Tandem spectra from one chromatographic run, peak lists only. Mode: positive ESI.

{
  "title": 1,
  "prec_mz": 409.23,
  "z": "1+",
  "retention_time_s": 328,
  "m_z": [109.0647, 157.1020, 173.0962, 199.1116, 201.0905, 215.1071, 227.1069, 229.1223, 241.1221, 243.1380, 257.1163, 269.1176, 271.1338, 281.1823, 283.1326, 285.1479, 287.1276, 299.1281, 301.1426, 303.1226, 311.1278, 313.1436, 315.1228, 329.1380, 345.1319, 347.1493, 357.1327, 363.1429, 375.1440, 375.1823, 391.1389, 391.1753, 392.1375, 392.1799, 393.1522, 409.2312],
  "I": [4, 4, 4, 5, 4, 4, 4, 4, 5, 5, 4, 4, 4, 10, 5, 5, 4, 4, 5, 3, 4, 4, 4, 8, 5, 9, 5, 4, 12, 4, 4, 4, 3, 4, 11, 100]
}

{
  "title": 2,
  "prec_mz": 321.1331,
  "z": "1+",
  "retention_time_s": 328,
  "m_z": [105.0702, 109.0649, 123.0807, 133.1012, 145.1015, 157.1015, 159.0804, 159.1172, 161.0962, 171.1171, 173.0964, 173.1327, 175.1119, 185.1329, 187.1123, 199.1116, 201.0907, 201.1279, 203.1076, 213.1276, 215.1078, 229.1227, 257.1173, 257.1534, 259.1326, 275.1279, 275.1626, 276.1255, 285.1128, 285.1486, 303.1232, 303.1588, 304.1246, 304.1537, 305.1397, 321.1321],
  "I": [11, 12, 11, 13, 16, 16, 14, 13, 12, 13, 16, 16, 12, 14, 14, 10, 13, 11, 13, 11, 19, 19, 17, 16, 12, 21, 16, 12, 12, 13, 18, 23, 22, 22, 13, 100]
}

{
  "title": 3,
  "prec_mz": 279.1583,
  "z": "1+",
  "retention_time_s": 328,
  "m_z": [81.0700, 87.0443, 93.0700, 95.0493, 95.0856, 101.0599, 105.0698, 107.0493, 109.0649, 111.0807, 119.0857, 123.0805, 124.0841, 133.1012, 139.0754, 140.0791, 145.1013, 155.0708, 157.0862, 159.1167, 165.0735, 165.0910, 173.0960, 173.1326, 187.1120, 191.1064, 201.1278, 215.1062, 233.1161, 233.1539, 234.1130, 248.0923, 261.1086, 261.1485, 262.1486, 279.1588],
  "I": [8, 8, 8, 8, 26, 20, 10, 8, 10, 7, 11, 100, 7, 7, 93, 8, 10, 17, 25, 8, 22, 7, 11, 8, 8, 9, 12, 8, 8, 8, 8, 7, 9, 53, 20, 24]
}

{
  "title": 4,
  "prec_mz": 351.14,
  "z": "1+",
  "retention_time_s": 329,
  "m_z": [109.0650, 119.0857, 133.1011, 145.1012, 157.1010, 159.1170, 161.0964, 171.1172, 173.0959, 185.1321, 187.1114, 189.0909, 199.1116, 213.1263, 217.1224, 227.1069, 231.1378, 241.1222, 243.1382, 245.1171, 259.1327, 271.1325, 273.1504, 287.1277, 289.1429, 305.1378, 306.1360, 315.1216, 315.1594, 317.1380, 333.1332, 333.1711, 334.1310, 334.1683, 335.1479, 351.1428],
  "I": [16, 14, 15, 15, 16, 16, 15, 16, 16, 17, 17, 16, 21, 18, 22, 21, 14, 18, 21, 18, 21, 20, 15, 29, 27, 22, 15, 17, 14, 27, 34, 21, 15, 25, 40, 100]
}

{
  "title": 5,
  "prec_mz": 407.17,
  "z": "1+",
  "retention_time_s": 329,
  "m_z": [95.0493, 114.0919, 157.1015, 197.1334, 213.1281, 215.1074, 216.1751, 227.1066, 239.1075, 253.1227, 255.1391, 265.1217, 269.1194, 269.1537, 283.1320, 297.1478, 311.1276, 315.1588, 325.1435, 327.1585, 329.1390, 343.1548, 344.1531, 345.1335, 345.1703, 361.1667, 371.1465, 372.1487, 373.1257, 373.1678, 375.1452, 389.1596, 390.1556, 391.1330, 391.1852, 407.1697],
  "I": [15, 18, 18, 16, 14, 14, 22, 15, 16, 15, 18, 14, 17, 15, 19, 18, 14, 17, 17, 21, 16, 23, 15, 18, 18, 17, 19, 15, 21, 20, 16, 26, 24, 24, 16, 100]
}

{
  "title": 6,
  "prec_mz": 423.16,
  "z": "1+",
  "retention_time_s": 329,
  "m_z": [95.0490, 109.0650, 123.0805, 135.0806, 143.0857, 159.0805, 171.1167, 175.1119, 197.0965, 199.1112, 229.1223, 253.1221, 257.1172, 267.1373, 271.1326, 281.1168, 283.1327, 285.1483, 297.1480, 299.1276, 315.1593, 317.1379, 325.1436, 341.1380, 343.1552, 345.1353, 359.1490, 361.1651, 371.1516, 389.1203, 389.1602, 391.1408, 405.1528, 406.1479, 407.1746, 423.1631],
  "I": [17, 16, 15, 15, 14, 14, 17, 19, 14, 14, 17, 17, 14, 15, 22, 14, 22, 14, 20, 19, 16, 14, 19, 17, 29, 15, 22, 28, 21, 16, 40, 14, 24, 21, 37, 100]
}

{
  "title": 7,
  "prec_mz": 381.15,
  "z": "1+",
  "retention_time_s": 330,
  "m_z": [119.0853, 157.1012, 159.1167, 171.1167, 173.0961, 183.1165, 201.0901, 201.1264, 203.1068, 215.1066, 229.1221, 241.1226, 243.1366, 255.1378, 257.1174, 257.1528, 259.1330, 271.1326, 273.1486, 275.1280, 287.1277, 289.1439, 299.1273, 301.1430, 303.1234, 317.1385, 319.1543, 329.1384, 335.1491, 345.1335, 347.1497, 363.1438, 364.1391, 364.1820, 365.1607, 381.1530],
  "I": [24, 24, 22, 30, 27, 22, 23, 22, 26, 28, 36, 30, 22, 31, 28, 22, 27, 28, 33, 29, 23, 28, 34, 55, 25, 40, 38, 35, 25, 33, 68, 42, 23, 24, 57, 100]
}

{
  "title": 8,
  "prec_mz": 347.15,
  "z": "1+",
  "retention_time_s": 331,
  "m_z": [83.0493, 95.0857, 105.0699, 107.0855, 109.0650, 119.0858, 123.0806, 133.1015, 135.0803, 143.0856, 157.1013, 171.1171, 183.1171, 185.1324, 187.1118, 195.1171, 197.0960, 197.1328, 211.1118, 213.1273, 227.1071, 229.1224, 241.1232, 255.1387, 259.1338, 283.1336, 287.1292, 301.1429, 301.1805, 302.1423, 316.1183, 329.1382, 329.1765, 330.1361, 330.1712, 347.1485],
  "I": [9, 9, 11, 12, 12, 9, 12, 10, 11, 10, 18, 10, 11, 10, 9, 9, 11, 9, 9, 13, 9, 10, 19, 11, 9, 16, 10, 18, 10, 10, 9, 22, 10, 12, 15, 100]
}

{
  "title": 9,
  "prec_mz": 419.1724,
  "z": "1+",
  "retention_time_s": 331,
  "m_z": [81.0701, 83.0493, 95.0493, 95.0857, 105.0697, 119.0856, 123.0439, 123.0804, 133.1012, 135.0806, 145.1012, 147.0806, 157.1016, 163.0751, 167.0705, 187.1112, 189.0915, 209.1329, 223.1484, 237.1277, 241.1227, 253.1233, 309.1474, 327.1581, 341.1408, 355.1532, 357.1714, 373.1662, 374.1649, 383.1498, 385.1649, 401.1575, 402.1515, 402.2001, 403.1785, 419.1696],
  "I": [7, 9, 7, 8, 7, 8, 7, 8, 8, 7, 8, 10, 9, 7, 7, 7, 7, 7, 7, 7, 8, 7, 7, 7, 7, 10, 7, 9, 7, 7, 8, 16, 13, 8, 8, 100]
}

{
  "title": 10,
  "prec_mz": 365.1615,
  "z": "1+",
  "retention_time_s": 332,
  "m_z": [109.0648, 119.0856, 133.1010, 157.1013, 171.1171, 173.0960, 187.1120, 199.1118, 201.0915, 203.1076, 215.1068, 227.1069, 229.1230, 241.1223, 255.1389, 257.1532, 259.1332, 269.1172, 273.1485, 283.1330, 299.1217, 301.1432, 303.1224, 303.1591, 317.1496, 319.1538, 320.1525, 325.0994, 329.1379, 331.1544, 343.1124, 347.1497, 348.1477, 349.1275, 349.1658, 365.1586],
  "I": [4, 4, 3, 4, 4, 4, 4, 4, 3, 3, 4, 4, 3, 6, 4, 3, 4, 4, 4, 5, 22, 8, 4, 5, 5, 6, 4, 4, 5, 7, 100, 9, 7, 4, 7, 22]
}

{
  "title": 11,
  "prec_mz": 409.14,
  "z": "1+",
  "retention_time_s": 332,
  "m_z": [95.0855, 157.1017, 171.1170, 173.0966, 185.0966, 187.1116, 199.1114, 227.1069, 241.1229, 243.1376, 257.1168, 257.1526, 271.1322, 281.1530, 283.1317, 285.1480, 299.1273, 301.1426, 311.1275, 315.1220, 327.1584, 329.1376, 329.1747, 345.1390, 345.1682, 347.1488, 357.1327, 363.1405, 373.1655, 375.1426, 375.1823, 391.1311, 391.1825, 392.1782, 393.1535, 409.1409],
  "I": [16, 21, 16, 18, 19, 17, 16, 16, 21, 18, 17, 17, 20, 17, 27, 16, 23, 25, 19, 17, 19, 32, 22, 19, 21, 41, 25, 18, 22, 58, 20, 21, 19, 18, 46, 100]
}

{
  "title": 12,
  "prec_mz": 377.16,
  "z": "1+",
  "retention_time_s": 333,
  "m_z": [93.0699, 97.0648, 107.0856, 109.0650, 145.1014, 157.1016, 161.0965, 171.1168, 173.0968, 183.1173, 187.1119, 197.1320, 199.1115, 209.1325, 211.1121, 225.1281, 229.1221, 239.1067, 243.1377, 253.1219, 267.1385, 269.1530, 271.1332, 285.1484, 295.1323, 313.1430, 331.1547, 332.1537, 341.1387, 346.1300, 359.1499, 359.1886, 360.1453, 360.1843, 361.1662, 377.1588],
  "I": [10, 8, 9, 8, 8, 8, 8, 11, 9, 8, 8, 9, 8, 8, 12, 11, 10, 9, 8, 12, 10, 8, 8, 13, 9, 20, 17, 8, 9, 9, 22, 10, 19, 12, 14, 100]
}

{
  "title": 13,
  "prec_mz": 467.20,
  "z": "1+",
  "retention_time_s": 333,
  "m_z": [83.0492, 93.0700, 107.0855, 109.0650, 123.0805, 125.0599, 135.0802, 145.1013, 159.0809, 161.0963, 163.0756, 177.0913, 201.0912, 213.0909, 239.1060, 283.1330, 295.1324, 297.1477, 311.1271, 341.1381, 369.1317, 373.1270, 373.1668, 385.1639, 387.1435, 387.1804, 404.1759, 405.1556, 415.1374, 415.1774, 433.1487, 433.1906, 447.3476, 449.1791, 451.1530, 467.1965],
  "I": [39, 29, 29, 43, 29, 29, 34, 28, 30, 31, 32, 28, 31, 29, 30, 37, 29, 28, 29, 30, 33, 32, 32, 35, 36, 33, 31, 32, 36, 34, 60, 37, 50, 37, 32, 100]
}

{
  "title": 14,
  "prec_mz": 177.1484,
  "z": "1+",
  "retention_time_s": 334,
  "m_z": [88.0215, 91.0543, 101.0962, 105.0701, 107.0858, 117.0699, 119.0492, 128.9509, 131.0854, 135.0803, 135.9454, 146.9616, 149.0234, 149.0965, 153.9559, 159.0808],
  "I": [3, 29, 8, 3, 2, 5, 100, 5, 4, 2, 2, 4, 4, 4, 2, 2]
}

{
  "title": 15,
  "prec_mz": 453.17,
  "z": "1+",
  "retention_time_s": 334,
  "m_z": [83.0493, 109.0648, 125.0599, 159.0807, 165.0909, 173.0958, 229.1224, 241.1229, 253.1222, 255.1376, 257.1174, 267.1376, 269.1167, 273.1120, 283.1313, 295.1323, 309.1476, 313.1432, 317.1382, 327.1591, 329.1376, 331.1544, 355.1541, 359.1504, 371.1480, 373.1649, 389.1598, 391.1798, 401.1599, 417.1561, 419.1291, 419.1750, 435.1630, 437.1873, 447.3460, 453.1693],
  "I": [25, 27, 22, 22, 21, 23, 26, 23, 21, 21, 27, 25, 23, 23, 22, 21, 22, 31, 21, 27, 26, 22, 36, 31, 21, 51, 23, 35, 49, 23, 27, 52, 21, 37, 38, 100]
}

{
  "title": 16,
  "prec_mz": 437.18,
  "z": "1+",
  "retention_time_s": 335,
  "m_z": [95.0492, 107.0856, 109.0651, 119.0856, 135.0804, 147.0804, 173.0963, 177.0911, 187.1118, 215.1066, 225.1276, 241.1227, 253.1235, 267.1383, 269.1537, 271.1330, 299.1275, 311.1631, 313.1440, 325.1431, 329.1380, 357.1328, 357.1693, 373.1651, 375.1391, 375.1812, 385.1699, 391.1772, 401.1617, 402.1588, 403.1282, 403.1826, 419.1730, 421.1491, 421.1908, 437.1855],
  "I": [18, 18, 20, 15, 17, 15, 17, 17, 15, 16, 16, 16, 19, 18, 15, 18, 17, 15, 17, 14, 15, 17, 23, 14, 19, 18, 18, 15, 21, 16, 21, 28, 18, 28, 15, 100]
}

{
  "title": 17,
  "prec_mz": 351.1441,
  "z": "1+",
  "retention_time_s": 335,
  "m_z": [105.0698, 109.0647, 119.0857, 123.0803, 145.1016, 157.1015, 159.0807, 173.0959, 185.0967, 187.1116, 199.1118, 203.1069, 213.1272, 217.1216, 227.1075, 227.1428, 229.1221, 231.1022, 241.1225, 243.1382, 245.1166, 259.1326, 271.1332, 273.1122, 287.1279, 287.1641, 289.1431, 305.1385, 315.1583, 317.1376, 333.1330, 333.1696, 334.1370, 334.1682, 335.1489, 351.1429],
  "I": [21, 22, 23, 19, 22, 24, 19, 23, 18, 19, 18, 19, 19, 22, 21, 22, 22, 19, 24, 24, 28, 31, 23, 18, 40, 23, 35, 36, 22, 36, 42, 22, 26, 32, 51, 100]
}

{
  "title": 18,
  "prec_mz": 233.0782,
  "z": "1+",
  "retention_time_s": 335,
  "m_z": [83.0493, 95.0854, 97.0648, 101.0599, 105.0700, 111.0441, 115.0754, 116.0783, 123.0803, 129.0546, 131.0855, 143.0704, 144.0737, 145.1013, 146.0599, 151.0754, 152.0786, 157.0860, 159.1165, 161.0809, 162.0843, 173.0962, 174.0912, 183.1012, 187.1115, 188.1068, 193.1312, 215.0693, 215.1072, 216.1024, 216.1747, 233.0783],
  "I": [5, 2, 7, 5, 5, 35, 27, 3, 10, 13, 3, 26, 3, 3, 3, 15, 3, 7, 3, 33, 3, 3, 3, 4, 3, 3, 100, 5, 2, 4, 3, 76]
}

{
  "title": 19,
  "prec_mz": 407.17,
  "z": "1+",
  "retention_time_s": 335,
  "m_z": [95.0493, 109.0647, 111.0442, 123.0804, 133.1012, 135.0804, 157.1008, 159.0806, 173.0962, 185.0961, 195.1171, 197.1328, 199.1118, 237.1270, 241.1222, 255.1375, 283.1327, 297.1476, 301.1428, 315.1581, 325.1432, 327.1581, 343.1544, 344.1555, 345.1328, 345.1663, 355.1543, 361.1674, 371.1482, 373.1261, 373.1665, 376.1386, 389.1592, 390.1544, 391.1404, 407.1689],
  "I": [12, 11, 12, 11, 13, 11, 14, 12, 11, 12, 11, 11, 13, 13, 14, 15, 16, 16, 14, 12, 11, 13, 20, 13, 12, 14, 14, 12, 14, 16, 20, 13, 28, 17, 13, 100]
}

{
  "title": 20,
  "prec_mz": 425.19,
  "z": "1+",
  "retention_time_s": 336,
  "m_z": [83.0494, 105.0700, 109.0648, 135.0803, 145.1012, 159.0806, 215.1068, 225.1276, 227.1066, 229.1225, 231.1023, 241.1234, 271.1322, 285.1483, 287.1277, 299.1266, 299.1635, 301.1430, 315.1588, 317.1391, 317.1749, 327.1589, 331.1172, 345.1353, 345.1702, 347.1482, 361.1681, 363.1411, 363.1808, 373.1237, 373.1671, 391.1321, 391.1831, 408.1720, 409.1410, 409.1975],
  "I": [39, 42, 53, 41, 44, 39, 43, 41, 48, 41, 40, 47, 41, 41, 40, 47, 40, 46, 39, 49, 40, 77, 41, 65, 87, 56, 42, 75, 40, 52, 84, 100, 90, 53, 68, 46]
}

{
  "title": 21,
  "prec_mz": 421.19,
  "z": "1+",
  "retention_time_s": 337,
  "m_z": [109.0646, 119.0855, 123.0804, 133.1008, 143.0854, 157.1011, 161.0960, 175.0752, 183.1164, 199.1113, 227.1071, 241.1224, 253.1221, 255.1380, 283.1322, 297.1482, 313.1423, 315.1208, 315.1590, 325.1442, 341.1375, 341.1757, 343.1544, 357.1334, 357.1722, 359.1476, 369.1326, 375.1433, 375.1816, 376.1794, 385.1653, 387.1398, 387.1905, 403.1305, 404.1739, 405.1508],
  "I": [54, 51, 48, 64, 54, 51, 53, 51, 52, 55, 47, 51, 49, 54, 55, 91, 49, 46, 54, 49, 66, 59, 47, 59, 69, 90, 55, 61, 57, 51, 60, 98, 76, 74, 80, 100]
}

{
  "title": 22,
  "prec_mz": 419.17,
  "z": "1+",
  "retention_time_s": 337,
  "m_z": [81.0702, 93.0700, 107.0856, 109.0650, 119.0858, 123.0805, 125.0599, 133.1011, 137.0594, 147.0808, 149.0964, 159.0806, 161.0964, 163.0756, 175.0757, 177.0911, 189.0911, 201.0912, 217.1226, 221.1333, 223.1130, 225.1284, 239.1436, 243.1016, 253.1229, 267.1376, 295.1328, 355.1546, 357.1696, 359.1479, 374.1608, 383.1487, 401.1606, 402.1548, 403.1814, 419.1694],
  "I": [6, 6, 7, 9, 6, 10, 6, 7, 6, 8, 6, 6, 6, 6, 7, 8, 7, 7, 6, 6, 6, 6, 6, 6, 7, 8, 6, 10, 6, 7, 6, 6, 14, 10, 7, 100]
}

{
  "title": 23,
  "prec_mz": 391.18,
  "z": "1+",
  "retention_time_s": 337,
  "m_z": [83.0494, 107.0858, 109.0650, 111.0442, 119.0857, 137.0601, 147.0804, 149.0235, 149.0961, 150.0273, 159.0805, 167.0342, 189.0910, 213.1281, 225.1273, 227.1067, 229.1224, 239.1067, 241.1227, 253.1219, 267.1382, 283.1329, 285.1484, 299.1276, 309.1490, 327.1588, 329.1387, 345.1335, 345.1700, 346.1666, 355.1548, 373.1198, 373.1676, 374.1641, 375.1441, 391.1754],
  "I": [4, 5, 5, 4, 4, 4, 4, 100, 4, 8, 6, 9, 4, 4, 5, 4, 4, 4, 4, 4, 5, 4, 6, 4, 4, 7, 4, 5, 5, 5, 5, 6, 8, 8, 4, 39]
}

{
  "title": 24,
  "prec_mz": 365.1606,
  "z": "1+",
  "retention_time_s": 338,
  "m_z": [133.1012, 147.0807, 157.1014, 159.0810, 171.1171, 173.0961, 183.1171, 185.1325, 187.1116, 199.1119, 213.1273, 215.1079, 217.1234, 227.1076, 241.1225, 255.1383, 257.1540, 259.1316, 273.1481, 283.1331, 285.1484, 287.1280, 299.1220, 301.1432, 303.1219, 303.1588, 319.1550, 325.0989, 329.1382, 331.1541, 343.1125, 347.1499, 348.1457, 348.1874, 349.1652, 365.1586],
  "I": [4, 4, 4, 4, 4, 4, 4, 4, 4, 5, 5, 4, 4, 4, 5, 4, 5, 5, 5, 5, 6, 4, 23, 8, 4, 5, 6, 4, 6, 8, 100, 10, 6, 4, 9, 25]
}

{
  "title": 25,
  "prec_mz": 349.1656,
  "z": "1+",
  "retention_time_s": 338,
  "m_z": [95.0492, 109.0648, 119.0855, 131.0860, 133.1011, 135.0802, 145.1015, 157.1017, 159.0807, 159.1166, 171.1170, 173.0964, 185.0963, 187.1120, 197.0961, 197.1328, 199.1114, 215.1071, 225.1281, 229.1236, 243.1385, 257.1150, 257.1548, 285.1483, 289.1062, 289.1433, 303.1231, 303.1590, 304.1567, 313.1427, 331.1172, 331.1537, 332.1518, 333.1328, 333.1703, 349.1651],
  "I": [18, 17, 20, 20, 19, 17, 24, 24, 18, 20, 25, 22, 20, 21, 17, 28, 21, 21, 17, 21, 27, 20, 22, 35, 17, 20, 19, 28, 23, 32, 17, 49, 37, 19, 19, 100]
}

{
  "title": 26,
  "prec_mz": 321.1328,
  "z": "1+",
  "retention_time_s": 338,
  "m_z": [119.0858, 122.0601, 133.1012, 145.1008, 157.1005, 159.0807, 159.1169, 164.0706, 171.1169, 173.0963, 175.1120, 185.1328, 187.1119, 201.1283, 211.1121, 213.1278, 215.1068, 215.1428, 217.1225, 229.1219, 243.1371, 257.1165, 257.1531, 259.1335, 261.1134, 262.1450, 275.1275, 275.1609, 276.1601, 285.1486, 303.1227, 303.1595, 304.1192, 304.1564, 305.1469, 321.1316],
  "I": [13, 20, 11, 13, 16, 15, 11, 20, 15, 13, 11, 11, 11, 12, 10, 12, 22, 14, 11, 15, 13, 16, 16, 11, 10, 13, 17, 15, 11, 12, 18, 24, 11, 22, 16, 100]
}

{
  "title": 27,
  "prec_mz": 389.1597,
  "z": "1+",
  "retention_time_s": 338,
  "m_z": [83.0493, 95.0491, 95.0858, 105.0697, 107.0854, 109.0648, 119.0857, 121.0647, 123.0801, 133.1015, 145.1013, 147.0806, 149.0600, 151.0756, 157.1013, 175.0748, 181.0859, 185.1330, 189.0913, 201.0904, 203.1075, 215.1080, 219.1492, 229.1218, 241.1226, 255.1384, 295.1176, 297.1477, 325.1435, 326.1443, 341.1245, 343.1550, 355.1385, 371.1483, 372.1448, 389.1594],
  "I": [8, 7, 7, 7, 7, 7, 9, 7, 8, 9, 9, 8, 7, 7, 9, 7, 7, 8, 8, 7, 8, 7, 9, 7, 8, 8, 7, 8, 12, 8, 7, 14, 8, 17, 8, 100]
}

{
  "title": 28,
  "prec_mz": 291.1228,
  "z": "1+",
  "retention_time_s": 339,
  "m_z": [91.0542, 95.0855, 105.0701, 107.0856, 119.0856, 133.1012, 135.0804, 143.0856, 145.1017, 147.0805, 157.1011, 161.0963, 171.1169, 175.1125, 181.0855, 183.1014, 185.0962, 185.1328, 187.1124, 189.0911, 199.1118, 209.0808, 217.1231, 227.1074, 227.1434, 231.1024, 232.0968, 245.1150, 245.1534, 246.1135, 260.0913, 273.1132, 273.1469, 274.1077, 274.1455, 291.1211],
  "I": [9, 8, 10, 11, 8, 11, 11, 9, 13, 9, 15, 12, 12, 9, 9, 8, 11, 12, 9, 9, 10, 11, 8, 11, 10, 11, 16, 14, 11, 10, 8, 14, 14, 18, 13, 100]
}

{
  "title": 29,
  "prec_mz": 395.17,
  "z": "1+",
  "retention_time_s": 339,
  "m_z": [107.0857, 133.1014, 157.1015, 173.0964, 187.1113, 199.1120, 201.0918, 203.1076, 213.1277, 215.1077, 225.1273, 227.1078, 229.1217, 241.1225, 243.1380, 271.1323, 285.1477, 287.1633, 299.1277, 313.1432, 315.1221, 315.1584, 317.1386, 331.1536, 333.1361, 333.1667, 343.1544, 359.1490, 360.1471, 361.1275, 361.1656, 377.1600, 378.1562, 379.1326, 379.1814, 395.1685],
  "I": [26, 21, 21, 24, 22, 28, 23, 22, 22, 25, 25, 22, 24, 23, 32, 28, 27, 24, 22, 30, 27, 42, 31, 40, 31, 33, 43, 31, 27, 46, 54, 40, 28, 41, 41, 100]
}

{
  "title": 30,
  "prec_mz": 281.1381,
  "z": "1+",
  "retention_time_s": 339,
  "m_z": [83.0494, 93.0699, 105.0699, 109.0649, 109.1014, 119.0857, 121.1012, 131.0855, 131.1068, 135.0806, 137.0960, 145.1012, 147.0804, 147.1167, 151.0753, 161.0964, 175.0754, 175.1117, 179.1069, 189.0912, 189.1276, 203.1072, 217.0861, 217.1229, 219.1381, 221.1159, 222.1126, 235.1320, 236.1322, 250.1087, 263.1272, 264.1267, 264.1598, 265.1440, 265.2004, 281.1365],
  "I": [17, 18, 16, 22, 18, 28, 19, 20, 57, 19, 18, 23, 19, 19, 16, 21, 22, 33, 16, 22, 17, 27, 18, 33, 17, 26, 28, 29, 16, 16, 36, 25, 22, 17, 29, 100]
}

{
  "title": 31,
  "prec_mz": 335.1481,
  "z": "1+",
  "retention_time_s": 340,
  "m_z": [83.0493, 107.0856, 109.0648, 119.0857, 135.0803, 143.0857, 145.1013, 157.1011, 159.1172, 163.0756, 171.1169, 173.0965, 175.1120, 183.1165, 185.0958, 187.1116, 189.0909, 201.1277, 203.1068, 211.1127, 215.1073, 225.1282, 229.1222, 243.1386, 245.1538, 253.1227, 257.1151, 271.1328, 289.1435, 299.1273, 317.1383, 317.1759, 318.1365, 318.1719, 319.1529, 335.1479],
  "I": [11, 11, 10, 19, 11, 13, 14, 17, 14, 10, 14, 15, 10, 12, 10, 13, 11, 12, 11, 15, 12, 15, 20, 20, 11, 11, 13, 28, 30, 13, 36, 11, 22, 16, 14, 100]
}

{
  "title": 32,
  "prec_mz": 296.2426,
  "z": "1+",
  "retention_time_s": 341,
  "m_z": [81.0701, 89.0599, 105.0700, 107.0855, 119.0857, 121.0648, 123.0806, 131.0853, 133.1010, 135.0803, 145.1011, 147.0808, 147.1166, 149.0962, 151.0756, 159.0804, 159.1172, 173.0961, 175.1116, 177.0912, 187.1115, 191.1066, 205.1220, 215.1063, 219.1017, 232.9285, 233.1170, 250.9388, 251.1271, 251.1853, 261.1114, 261.1475, 264.1232, 278.1397, 279.1222, 279.1587],
  "I": [56, 78, 48, 44, 66, 40, 49, 37, 43, 45, 54, 39, 45, 50, 41, 45, 40, 53, 42, 56, 40, 63, 74, 51, 63, 54, 98, 38, 72, 100, 62, 42, 40, 46, 94, 42]
}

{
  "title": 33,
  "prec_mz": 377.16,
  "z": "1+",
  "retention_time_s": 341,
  "m_z": [83.0493, 93.0699, 107.0855, 109.0648, 119.0855, 133.1012, 145.1012, 157.1013, 159.0809, 171.1172, 197.0968, 199.1116, 206.1541, 211.1118, 215.1070, 225.1276, 229.1219, 241.1219, 243.1385, 253.1229, 257.1180, 267.1377, 271.1324, 295.1319, 313.1432, 315.1570, 331.1543, 332.1525, 341.1385, 343.1529, 359.1491, 359.1865, 360.1432, 360.1835, 361.1660, 377.1583],
  "I": [8, 8, 8, 8, 8, 11, 10, 12, 8, 9, 10, 8, 8, 8, 9, 10, 10, 8, 8, 10, 8, 11, 10, 9, 19, 14, 15, 9, 9, 11, 20, 9, 17, 9, 15, 100]
}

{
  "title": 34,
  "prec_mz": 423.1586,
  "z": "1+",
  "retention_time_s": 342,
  "m_z": [83.0493, 107.0856, 109.0647, 123.0805, 143.0857, 185.1326, 215.1070, 225.1281, 229.1223, 239.1063, 241.1219, 243.1014, 253.1231, 255.1371, 257.1172, 267.1374, 269.1169, 269.1523, 271.1326, 283.1319, 287.1268, 297.1479, 299.1269, 299.1635, 313.1430, 325.1426, 343.1538, 347.1506, 359.1488, 361.1652, 371.1466, 387.1443, 389.1592, 405.1490, 407.1721, 423.1598],
  "I": [14, 16, 15, 13, 14, 14, 15, 16, 17, 14, 17, 15, 16, 21, 13, 13, 14, 18, 13, 15, 17, 16, 13, 15, 15, 19, 26, 15, 14, 25, 18, 15, 46, 19, 30, 100]
}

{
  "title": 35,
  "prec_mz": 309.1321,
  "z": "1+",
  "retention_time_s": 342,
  "m_z": [83.0494, 93.0699, 95.0855, 101.0598, 105.0699, 109.0649, 119.0856, 131.0858, 131.1068, 133.1011, 145.1010, 147.1169, 157.1013, 159.1169, 161.0960, 163.0755, 171.1168, 175.1119, 187.1116, 189.0902, 203.1060, 217.1227, 231.1028, 245.1163, 247.1324, 263.1281, 265.2024, 275.1281, 277.1551, 278.1019, 291.1221, 291.1592, 292.1222, 292.1526, 293.1383, 309.1310],
  "I": [24, 18, 20, 39, 19, 20, 20, 22, 27, 18, 23, 19, 26, 23, 24, 19, 27, 21, 21, 26, 32, 29, 21, 38, 29, 33, 23, 32, 31, 19, 38, 27, 20, 23, 38, 100]
}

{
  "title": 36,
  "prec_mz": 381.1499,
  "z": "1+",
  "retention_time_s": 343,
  "m_z": [119.0854, 145.1015, 157.1012, 159.1169, 171.1167, 173.0960, 183.1164, 187.1117, 199.1109, 201.0918, 203.1064, 211.1111, 215.1073, 219.1024, 229.1224, 241.1223, 243.1018, 255.1380, 257.1169, 271.1329, 273.1482, 287.1272, 301.1427, 303.1220, 305.1382, 317.1382, 317.1745, 319.1537, 329.1375, 335.1494, 345.1331, 347.1489, 363.1430, 364.1389, 365.1595, 381.1522],
  "I": [23, 24, 23, 24, 32, 28, 24, 36, 27, 23, 25, 25, 33, 22, 37, 25, 23, 25, 37, 31, 31, 23, 52, 23, 24, 38, 28, 46, 35, 29, 37, 72, 39, 22, 72, 100]
}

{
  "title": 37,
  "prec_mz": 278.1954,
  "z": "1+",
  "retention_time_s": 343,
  "m_z": [81.0701, 87.0442, 95.0493, 95.0857, 107.0856, 109.0648, 119.0855, 123.0806, 131.0857, 135.0805, 145.1014, 147.0802, 149.0234, 149.0963, 151.0756, 159.0807, 159.1171, 161.0966, 173.0968, 175.1118, 177.0914, 187.1118, 189.1272, 191.1059, 201.0913, 201.1274, 205.1228, 213.9223, 215.1076, 219.1007, 219.1383, 233.1155, 243.1015, 243.1378, 261.1104, 261.1493],
  "I": [45, 47, 51, 47, 50, 44, 76, 63, 58, 47, 87, 45, 45, 49, 48, 50, 70, 74, 74, 54, 65, 63, 48, 70, 51, 52, 52, 48, 100, 98, 55, 96, 44, 49, 98, 99]
}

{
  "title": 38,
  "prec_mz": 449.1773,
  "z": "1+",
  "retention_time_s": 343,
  "m_z": [93.0702, 95.0491, 95.0855, 97.0649, 105.0698, 107.0855, 109.0649, 111.0438, 113.0597, 119.0853, 121.0650, 121.1012, 125.0595, 133.1009, 135.0806, 143.0258, 161.0961, 175.0758, 185.0965, 201.0913, 213.0908, 223.1113, 269.1155, 325.1413, 339.1595, 369.1690, 371.1480, 385.1646, 387.1801, 397.1650, 415.1760, 431.1709, 432.1688, 433.1892, 447.3456, 449.1839],
  "I": [22, 16, 13, 12, 10, 11, 17, 10, 10, 13, 12, 10, 11, 12, 12, 11, 11, 10, 11, 11, 12, 12, 10, 11, 11, 12, 10, 11, 13, 11, 15, 16, 26, 12, 15, 100]
}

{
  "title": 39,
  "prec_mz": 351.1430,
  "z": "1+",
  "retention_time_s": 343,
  "m_z": [107.0853, 109.0649, 119.0853, 145.1011, 157.1014, 159.1173, 171.1168, 185.0961, 187.1121, 189.0907, 199.1113, 203.1069, 213.0921, 213.1275, 227.1068, 229.1221, 231.1366, 241.1223, 243.1388, 245.1171, 259.1318, 271.1323, 273.1144, 273.1467, 287.1274, 287.1636, 289.1436, 305.1380, 315.1587, 317.1380, 333.1325, 333.1702, 334.1317, 334.1701, 335.1488, 351.1422],
  "I": [16, 15, 15, 15, 20, 15, 16, 15, 14, 15, 21, 15, 17, 16, 19, 17, 15, 16, 21, 20, 18, 19, 14, 17, 32, 21, 34, 25, 22, 28, 28, 25, 17, 19, 44, 100]
}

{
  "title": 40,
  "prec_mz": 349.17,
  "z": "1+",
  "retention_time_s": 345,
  "m_z": [95.0856, 109.0648, 119.0856, 145.1011, 157.1014, 159.1168, 161.0967, 169.1006, 171.1169, 173.0964, 183.1169, 185.0964, 197.1321, 199.1109, 211.1118, 215.1069, 225.1274, 229.1227, 243.1019, 243.1383, 257.1200, 257.1528, 267.1382, 271.1329, 285.1487, 286.1495, 287.1276, 289.1436, 303.1221, 303.1583, 313.1429, 331.1171, 331.1540, 332.1524, 333.1326, 333.1702],
  "I": [36, 39, 40, 35, 44, 34, 43, 41, 51, 51, 46, 36, 41, 44, 40, 38, 39, 48, 39, 58, 44, 53, 50, 42, 80, 37, 35, 54, 53, 60, 53, 37, 100, 58, 57, 49]
}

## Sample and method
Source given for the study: environmental samples
MS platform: Q Exactive
Preparation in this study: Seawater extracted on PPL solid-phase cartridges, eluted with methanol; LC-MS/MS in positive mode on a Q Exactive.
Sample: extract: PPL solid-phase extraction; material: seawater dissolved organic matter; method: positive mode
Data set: Marine DOM Hawaii K-Bay Survey
